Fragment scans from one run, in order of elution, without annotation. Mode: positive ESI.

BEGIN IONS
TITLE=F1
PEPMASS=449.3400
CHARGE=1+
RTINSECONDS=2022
92.935 26
149.023 84
150.027 43
172.144 33
190.783 27
212.185 25
231.980 43
232.984 84
246.833 26
249.992 40
250.993 30
288.047 55
289.046 100
292.313 23
293.004 34
306.056 28
307.056 90
318.986 28
337.235 38
END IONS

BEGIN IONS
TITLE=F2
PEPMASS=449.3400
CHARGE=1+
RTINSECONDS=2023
99.097 22
141.160 58
142.154 67
143.165 16
235.298 8
283.062 9
289.314 31
290.233 100
291.125 87
291.805 12
292.966 16
299.229 7
307.234 10
308.325 28
309.151 29
311.004 7
331.908 7
333.067 10
337.140 18
351.264 10
364.190 12
366.960 17
389.241 39
391.157 28
392.915 16
431.311 46
432.169 18
433.181 15
END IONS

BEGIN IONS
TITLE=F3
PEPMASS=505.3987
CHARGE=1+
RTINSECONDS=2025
241.097 8
249.230 7
253.005 9
329.361 7
350.193 5
351.314 6
362.904 7
379.131 6
387.148 13
388.726 5
418.650 7
419.863 11
421.086 7
422.988 17
423.956 11
429.302 5
431.226 8
436.893 7
445.216 29
446.248 10
447.144 21
448.017 7
461.019 5
464.225 5
487.304 54
488.272 32
497.055 36
505.397 100
END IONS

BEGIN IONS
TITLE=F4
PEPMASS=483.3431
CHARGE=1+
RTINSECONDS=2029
283.213 24
284.090 12
297.180 10
301.220 49
329.216 65
343.165 53
353.199 10
367.126 15
371.104 11
395.365 16
397.181 10
397.951 13
399.004 12
401.058 33
409.323 14
423.245 59
424.092 14
425.118 46
439.117 13
441.470 10
447.227 12
464.224 26
465.301 100
466.371 65
475.183 12
END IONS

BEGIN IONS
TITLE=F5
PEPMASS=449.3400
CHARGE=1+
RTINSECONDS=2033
93.035 16
149.023 57
150.026 46
200.777 18
232.982 48
250.995 34
288.044 22
289.046 100
306.053 37
307.056 55
337.236 26
END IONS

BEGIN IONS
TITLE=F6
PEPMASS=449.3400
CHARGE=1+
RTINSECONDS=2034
141.076 100
143.135 13
285.015 9
289.198 24
290.220 61
291.257 61
292.979 14
307.125 12
308.219 26
309.206 32
330.193 7
331.145 16
333.922 9
335.236 7
337.220 13
349.662 7
363.991 7
364.898 7
367.108 18
389.320 39
390.215 13
391.216 37
392.463 18
393.187 18
405.276 6
413.347 8
431.317 61
432.320 25
END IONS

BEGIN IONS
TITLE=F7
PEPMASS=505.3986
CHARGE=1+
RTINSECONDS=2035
253.248 25
266.260 11
283.176 17
329.284 14
341.096 12
365.013 27
387.031 38
388.980 37
390.195 9
391.217 9
399.063 9
417.262 9
419.654 14
423.146 50
431.303 10
445.178 75
446.046 25
447.164 86
447.995 18
460.848 14
462.911 11
467.021 9
469.269 15
473.510 10
478.306 10
487.380 100
488.391 51
497.129 40
END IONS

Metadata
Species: Homo sapiens
MS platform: LTQ Velos ETD
Sample: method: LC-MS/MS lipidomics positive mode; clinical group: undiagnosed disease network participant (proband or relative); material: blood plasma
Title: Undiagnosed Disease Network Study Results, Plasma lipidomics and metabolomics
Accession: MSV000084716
